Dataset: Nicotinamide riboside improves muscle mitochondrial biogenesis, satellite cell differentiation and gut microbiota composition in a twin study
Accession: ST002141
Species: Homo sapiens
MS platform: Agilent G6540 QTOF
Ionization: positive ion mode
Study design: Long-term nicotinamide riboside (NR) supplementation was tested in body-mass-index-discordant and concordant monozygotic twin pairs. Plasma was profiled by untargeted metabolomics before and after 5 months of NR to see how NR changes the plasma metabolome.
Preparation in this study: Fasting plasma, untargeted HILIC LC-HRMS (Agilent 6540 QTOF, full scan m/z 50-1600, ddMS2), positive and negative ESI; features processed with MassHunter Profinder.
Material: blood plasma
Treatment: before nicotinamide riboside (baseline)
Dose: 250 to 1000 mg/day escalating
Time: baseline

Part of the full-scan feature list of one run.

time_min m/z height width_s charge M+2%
0.08 211.171 4.1e2 6 - -
0.09 195.186 7.2e2 23 - -
0.10 229.198 1.1e3 4 - -
0.11 675.677 5.8e2 15 - -
0.11 268.137 3.9e2 5 - -
0.12 279.162 6.9e2 4 - -
0.14 325.199 5.5e2 4 - -
0.15 200.165 5.4e2 7 - -
0.15 224.126 4.4e2 7 - -
0.16 365.344 5.6e2 18 - -
0.16 157.169 4.8e2 4 - -
0.17 210.162 4.9e2 7 - -
0.17 680.513 4.5e2 18 - -
0.17 256.224 3.9e2 7 - -
0.17 183.100 3.8e2 5 - -
0.18 176.143 6.1e2 15 - -
0.18 298.048 3.8e2 10 - -
0.19 349.294 5.8e2 15 - -
0.19 288.253 4.3e2 4 - -
0.20 230.174 5.8e2 15 - -
0.20 223.216 5.5e2 9 - -
0.20 138.102 5.0e2 10 - -
0.20 167.153 4.3e2 13 - -
0.20 268.227 3.7e2 10 - -
0.21 283.176 6.2e2 14 - -
0.21 235.132 5.6e2 4 - -
0.21 226.123 4.0e2 9 - -
0.21 173.129 4.0e2 12 - -
0.22 372.344 4.8e2 7 - -
0.23 272.236 6.3e2 4 - -
0.23 251.151 4.9e2 5 - -
0.23 426.365 4.6e2 9 - -
0.23 746.559 4.1e2 5 - -
0.24 484.404 4.9e2 8 - -
0.25 178.159 7.6e2 11 - -
0.25 337.142 6.5e2 4 - -
0.25 126.110 6.0e2 11 - -
0.25 454.377 5.9e2 12 - -
0.25 131.163 5.7e2 13 - -
0.25 396.361 5.6e2 5 - -
0.25 440.356 4.5e2 11 - -
0.25 294.255 4.0e2 19 - -
0.25 185.128 3.8e2 5 - -
0.27 572.462 4.8e2 9 - -
0.27 170.125 4.3e2 10 - -
0.27 294.210 4.1e2 11 - -
0.27 421.352 3.9e2 12 - -
0.27 272.258 3.9e2 5 - -
0.28 224.131 5.7e2 10 - -
0.28 392.340 4.4e2 13 - -
0.29 229.200 9.7e2 11 - -
0.29 210.159 6.1e2 4 - -
0.29 924.011 4.7e2 9 - -
0.29 354.339 4.6e2 9 - -
0.29 142.097 4.6e2 10 - -
0.29 396.328 4.5e2 4 - -
0.29 133.076 4.5e2 4 - -
0.29 225.128 3.9e2 4 - -
0.30 227.175 1.6e3 6 - -
0.30 746.565 5.3e2 9 - -
0.30 134.097 4.7e2 7 - -
0.30 280.238 4.3e2 13 - -
0.30 197.127 4.2e2 13 - -
0.30 407.338 4.2e2 8 - -
0.31 260.160 5.0e2 5 - -
0.31 115.086 4.6e2 4 - -
0.31 453.345 4.5e2 12 - -
0.32 337.139 5.9e2 4 - -
0.32 313.330 4.6e2 16 - -
0.32 138.099 4.2e2 5 - -
0.32 476.304 4.0e2 6 - -
0.33 340.350 1.5e3 7 - -
0.33 279.163 6.2e2 5 - -
0.33 166.124 4.3e2 10 - -
0.33 111.055 3.8e2 7 - -
0.34 322.285 1.1e3 8 - -
0.34 227.210 5.7e2 9 - -
0.34 364.306 5.5e2 8 - -
0.34 201.100 4.3e2 4 - -
0.34 178.123 4.1e2 6 - -
0.35 358.094 1.2e3 4 - -
0.35 365.341 7.0e2 6 - -
0.35 272.234 6.3e2 5 - -
0.35 346.132 4.6e2 9 - -
0.36 251.153 8.4e2 4 - -
0.36 210.161 6.0e2 4 - -
0.36 240.198 5.0e2 8 - -
0.36 223.181 4.9e2 5 - -
0.36 514.416 3.7e2 5 - -
0.36 298.047 3.7e2 5 - -
0.37 218.077 6.7e2 4 - -
0.37 209.163 4.9e2 7 - -
0.37 110.059 4.2e2 4 - -
0.38 344.229 5.6e2 7 - -
0.38 153.102 3.7e2 9 - -
0.39 124.039 5.5e2 2 - -
0.39 92.933 4.0e2 10 - -
0.39 542.431 3.8e2 4 - -
0.40 239.083 8.1e2 5 - -
0.40 290.285 6.2e2 6 - -
0.40 347.314 6.0e2 11 - -
0.40 237.232 5.2e2 3 - -
0.40 372.347 4.3e2 4 - -
0.44 639.326 2.0e3 5 - -
0.45 601.472 1.6e3 7 - -
0.45 660.366 1.6e3 2 - -
0.45 368.314 1.6e3 3 - -
0.45 491.290 1.6e3 4 - -
0.46 473.362 1.5e3 3 - -
0.46 619.339 1.3e3 6 - -
0.47 497.421 1.7e3 7 - -
0.47 377.199 1.6e3 3 - -
0.47 511.400 1.5e3 3 - -
0.47 201.055 1.5e3 4 - -
0.47 601.424 1.1e3 4 - -
0.48 331.132 2.1e3 2 - -
0.48 293.211 2.0e3 5 - -
0.48 465.358 1.8e3 4 - -
0.48 484.383 1.8e3 3 - -
0.48 405.227 1.7e3 2 - -
0.48 311.222 1.4e3 4 - -
0.48 462.321 1.1e3 9 - -
0.49 644.493 1.8e3 6 - -
0.49 702.533 1.5e3 3 - -
0.49 59.060 1.3e3 7 - -
0.49 466.364 9.8e2 4 - -
0.50 882.433 1.7e3 4 - -
0.50 227.170 1.5e3 3 - -
0.50 212.144 1.4e3 2 - -
0.50 537.535 1.2e3 12 - -
0.50 333.300 1.1e3 6 - -
0.50 580.300 9.0e2 4 - -
0.51 268.172 2.1e3 2 - -
0.51 810.411 1.3e3 3 - -
0.51 428.334 1.3e3 4 - -
0.51 923.013 1.2e3 6 - -
0.51 708.345 1.1e3 2 - -
0.52 433.329 2.1e3 4 - -
0.52 575.316 2.0e3 4 1 -
0.52 754.383 2.0e3 4 1 -
0.52 666.335 1.9e3 4 1 -
0.52 710.359 1.8e3 3 - -
0.52 361.201 1.7e3 4 - -
0.52 139.123 1.7e3 11 - -
0.52 940.474 1.5e3 4 - -
0.52 896.447 1.3e3 4 - -
0.52 105.954 1.3e3 11 - -
0.52 603.303 1.2e3 3 - -
0.52 181.133 1.2e3 10 - -
0.52 631.296 1.1e3 2 - -
0.52 391.342 9.7e2 10 - -
0.52 337.316 7.3e2 5 - -
0.53 768.397 2.1e3 3 - -
0.53 884.446 2.0e3 5 1 -
0.53 796.397 1.8e3 5 - -
0.53 237.135 1.8e3 2 - -
0.53 530.283 1.7e3 7 - -
0.53 840.422 1.5e3 5 1 -
0.53 1200.600 1.4e3 4 - -
0.53 1070.537 1.4e3 3 - -
0.53 284.118 1.3e3 2 - -
0.53 678.330 1.2e3 5 - -
0.53 838.408 1.2e3 2 - -
0.53 883.440 1.2e3 7 - -
0.53 148.112 1.0e3 8 - -
0.53 824.410 8.2e2 6 - -
0.53 237.234 7.1e2 9 - -
0.53 1143.561 6.0e2 2 - -
0.54 1028.524 1.9e3 3 - -
0.54 926.459 1.9e3 5 1 -
0.54 615.244 1.8e3 3 - -
0.54 559.275 1.6e3 3 - -
0.54 1014.509 1.3e3 6 1 -
0.54 1012.497 1.3e3 5 1 -
0.54 970.486 1.2e3 4 1 -
0.54 123.098 1.2e3 12 - -
0.54 968.473 1.1e3 2 - -
0.54 1026.513 1.1e3 4 - -
0.54 863.427 1.0e3 2 - -
0.54 322.284 9.0e2 11 - -
0.54 351.329 8.1e2 10 - -
0.54 565.565 7.1e2 6 - -
0.54 911.456 5.4e2 4 - -
0.55 364.307 2.1e3 2 - -
0.55 212.145 2.0e3 7 - -
0.55 489.235 1.5e3 2 - -
0.55 826.412 1.4e3 2 - -
0.55 170.119 1.1e3 3 - -
0.55 1330.656 9.7e2 2 - -
0.55 1098.537 8.7e2 3 - -
0.55 854.431 8.5e2 5 - -
0.55 738.364 7.0e2 4 - -
0.55 122.054 6.4e2 6 - -
0.55 956.468 5.8e2 7 - -
0.56 1056.524 1.4e3 5 - -
0.56 630.208 1.4e3 2 - -
0.56 1158.589 1.3e3 4 1 -
0.56 1144.574 1.1e3 4 - -
0.56 282.279 9.2e2 10 - -
0.56 1142.559 8.4e2 8 - -
0.56 797.403 7.7e2 4 - -
0.56 842.418 7.3e2 4 - -
0.56 1101.548 7.2e2 2 - -
0.56 1058.534 5.7e2 7 - -
0.57 319.130 2.1e3 2 - -
0.57 226.159 1.8e3 12 - -
0.57 215.176 1.7e3 3 - -
0.57 162.128 1.4e3 10 - -
0.57 1288.651 1.1e3 4 1 -
0.57 986.511 1.0e3 2 - -
0.57 409.371 9.5e2 9 - -
0.57 239.149 9.1e2 24 - -
0.57 1274.635 9.1e2 4 - -
0.57 230.175 8.2e2 5 - -
0.57 672.525 7.0e2 6 - -
0.57 784.393 6.3e2 4 - -
0.57 585.479 5.4e2 6 - -
0.58 372.347 1.4e3 3 - -
0.58 737.359 1.3e3 3 - -
0.58 243.208 1.0e3 8 - -
0.58 869.442 8.7e2 4 - -
0.58 559.451 8.4e2 6 - -
0.58 681.238 8.4e2 6 - -
0.58 283.175 7.5e2 7 - -
0.58 195.185 7.5e2 9 - -
0.58 633.259 6.5e2 6 - -
0.58 914.459 4.4e2 6 - -
0.59 503.320 1.4e3 2 - -
0.59 532.298 1.1e3 3 - -
0.59 514.183 7.5e2 2 - -
0.59 998.495 7.1e2 4 - -
0.59 309.298 6.8e2 7 - -
0.59 1418.716 6.6e2 4 - -
0.59 867.422 6.1e2 3 - -
0.60 615.246 1.9e3 2 1 -
0.60 451.427 1.2e3 4 - -
0.60 428.338 9.8e2 8 - -
0.60 155.118 9.7e2 3 - -
0.60 529.210 8.7e2 4 - -
0.60 158.118 6.3e2 3 - -
0.60 396.353 5.2e2 5 - -
0.61 581.239 1.8e3 2 - -
0.61 331.129 1.7e3 3 - -
0.61 182.191 1.6e3 4 - -
0.61 188.128 1.3e3 3 - -
0.61 316.321 7.0e2 5 - -
0.61 325.203 6.5e2 4 - -
0.61 1128.556 5.4e2 4 - -
0.62 381.342 8.9e2 5 - -
0.62 152.072 8.8e2 2 - -
0.62 289.293 8.6e2 4 - -
0.62 242.220 6.6e2 7 - -
0.62 171.149 4.5e2 2 - -
0.63 200.165 1.7e3 4 - -
0.63 324.135 1.7e3 2 - -
0.63 1064.533 6.9e2 3 - -
0.63 206.190 5.6e2 4 - -
0.64 649.250 2.1e3 3 1 -
0.64 540.496 1.6e3 2 - -
0.64 483.409 1.5e3 11 - -
0.64 687.225 1.3e3 3 - -
0.64 417.232 1.2e3 4 - -
0.64 123.116 1.1e3 4 - -
0.64 137.115 9.3e2 9 - -
0.64 182.154 7.9e2 6 - -
0.64 203.064 7.4e2 6 - -
0.64 199.132 6.7e2 4 - -
0.64 913.468 5.7e2 4 - -
0.65 599.251 2.0e3 4 1 -
0.65 902.697 1.9e3 2 1 -
0.65 709.283 1.7e3 4 - -
0.65 900.681 1.7e3 2 - -
0.65 226.216 1.4e3 2 - -
0.65 178.159 1.2e3 4 - -
0.65 565.567 8.3e2 4 - -
0.65 243.135 6.7e2 3 - -
0.65 234.223 6.4e2 5 - -
0.65 229.199 5.5e2 2 - -
0.65 1100.545 5.1e2 4 1 -
0.66 125.090 5.5e2 8 - -
0.67 1535.160 1.8e3 2 - -
0.67 454.390 1.7e3 2 - -
0.67 844.523 1.0e3 2 - -
0.69 740.558 2.2e3 2 1 -
0.69 828.604 2.1e3 4 1 -
0.69 854.621 8.8e2 4 - -
0.70 166.063 1.4e3 3 - -
0.70 690.542 1.3e3 2 - -
0.70 496.340 9.6e2 7 - -
0.71 432.280 2.1e3 2 - -
0.71 476.304 1.9e3 2 - -
0.71 520.334 1.8e3 2 - -
0.71 422.327 1.4e3 4 - -
0.71 384.310 1.2e3 2 - -
0.71 123.055 1.0e3 4 - -
0.71 89.060 8.1e2 9 - -
0.72 143.117 1.4e3 4 - -
0.72 608.385 1.3e3 3 - -
0.72 1582.159 9.1e2 2 - -
0.73 1482.087 1.8e3 2 1 78
0.73 826.596 1.6e3 3 1 -
0.73 300.201 1.0e3 4 - -
0.73 182.154 5.7e2 4 - -
0.74 599.388 1.8e3 4 - -
0.74 797.530 1.7e3 10 - -
0.74 791.572 1.5e3 5 - -
0.74 385.305 6.7e2 5 - -
0.74 729.559 5.5e2 4 - -
0.75 820.523 1.6e3 12 1 -
0.75 1523.093 1.5e3 2 - -
0.75 1522.114 1.4e3 4 - -
0.75 1549.122 1.2e3 2 - -
0.75 148.112 6.3e2 23 - -
0.75 848.552 5.6e2 7 - -
0.76 700.527 2.1e3 2 - -
0.76 140.144 2.1e3 3 - -
0.76 702.538 1.1e3 6 - -
0.76 412.306 1.0e3 3 - -
0.76 300.289 9.1e2 3 - -
0.76 1498.081 8.0e2 6 - -
0.76 823.551 7.8e2 7 - -
0.76 601.473 4.1e2 11 - -
0.76 851.670 3.9e2 3 - -
0.77 738.507 1.1e3 3 - -
0.77 354.261 7.5e2 6 - -
0.77 170.154 7.0e2 7 - -
0.78 749.540 1.7e3 4 - -
0.78 336.320 1.3e3 18 - -
0.78 351.329 8.1e2 18 - -
0.78 823.625 7.8e2 6 - -
0.78 347.314 4.7e2 4 - -
0.79 532.439 1.4e3 16 1 -
0.79 199.129 9.3e2 16 - -
0.79 186.185 8.8e2 2 - -
0.79 156.113 7.4e2 13 - -
0.79 168.066 6.9e2 5 - -
0.79 363.312 6.8e2 20 - -
0.79 272.257 6.7e2 6 - -
0.79 381.345 5.1e2 5 - -
0.79 408.330 4.3e2 4 - -
0.80 515.413 1.4e3 16 - -
0.80 396.203 7.8e2 4 - -
0.80 298.098 6.7e2 4 - -
0.80 665.246 6.5e2 15 - -
0.80 117.102 5.4e2 4 - -
0.80 672.529 5.0e2 4 - -
0.82 364.248 9.1e2 4 - -
0.82 237.231 4.5e2 7 - -
0.83 266.223 1.0e3 12 - -
0.83 665.460 4.5e2 17 - -
0.84 584.261 1.8e3 13 - -
0.84 386.292 1.4e3 3 - -
0.84 428.336 9.7e2 8 - -
0.84 128.071 9.1e2 5 - -
0.84 741.531 8.7e2 5 - -
0.84 58.065 8.6e2 2 - -
0.84 257.174 8.2e2 4 - -
0.84 391.286 8.2e2 12 - -
0.84 425.367 8.1e2 15 - -
0.84 195.186 5.9e2 10 - -
0.84 716.350 5.6e2 4 - -
0.84 498.409 4.2e2 5 - -
0.84 836.541 4.2e2 6 - -
0.84 585.476 3.8e2 7 - -
0.85 490.352 1.7e3 4 1 -
0.85 308.295 1.5e3 20 - -
0.85 212.144 1.3e3 4 - -
0.85 453.397 8.1e2 20 - -
0.85 378.325 7.6e2 14 - -
0.85 470.385 6.8e2 5 - -
0.85 243.209 6.4e2 9 - -
0.85 157.136 4.9e2 4 - -
0.85 492.365 4.6e2 4 - -
0.86 288.290 1.9e3 11 - -
0.86 242.223 6.6e2 7 - -
0.86 234.223 6.6e2 11 - -
0.86 200.164 6.6e2 19 - -
0.86 381.342 6.5e2 15 - -
0.86 399.357 6.3e2 5 - -
0.86 155.117 5.5e2 12 - -
0.86 209.164 3.9e2 6 - -
0.87 223.118 2.0e3 2 - -
0.87 466.354 1.1e3 4 1 -
0.87 798.541 1.1e3 2 - -
0.87 319.128 8.4e2 7 - -
0.87 245.161 5.4e2 4 - -
0.87 239.084 5.4e2 6 - -
0.87 277.199 4.8e2 5 - -
0.87 1386.854 4.7e2 2 - -
0.87 599.250 4.6e2 7 - -
0.87 169.132 4.4e2 21 - -
0.87 166.087 3.8e2 5 - -
0.88 138.092 1.9e3 3 - -
0.88 444.367 1.5e3 4 1 -
0.88 1358.828 1.2e3 4 1 90
0.88 172.169 8.5e2 5 - -
0.88 122.054 7.7e2 21 - -
0.88 1382.827 7.5e2 3 - -
0.88 243.135 6.9e2 18 - -
0.88 203.064 6.6e2 5 - -
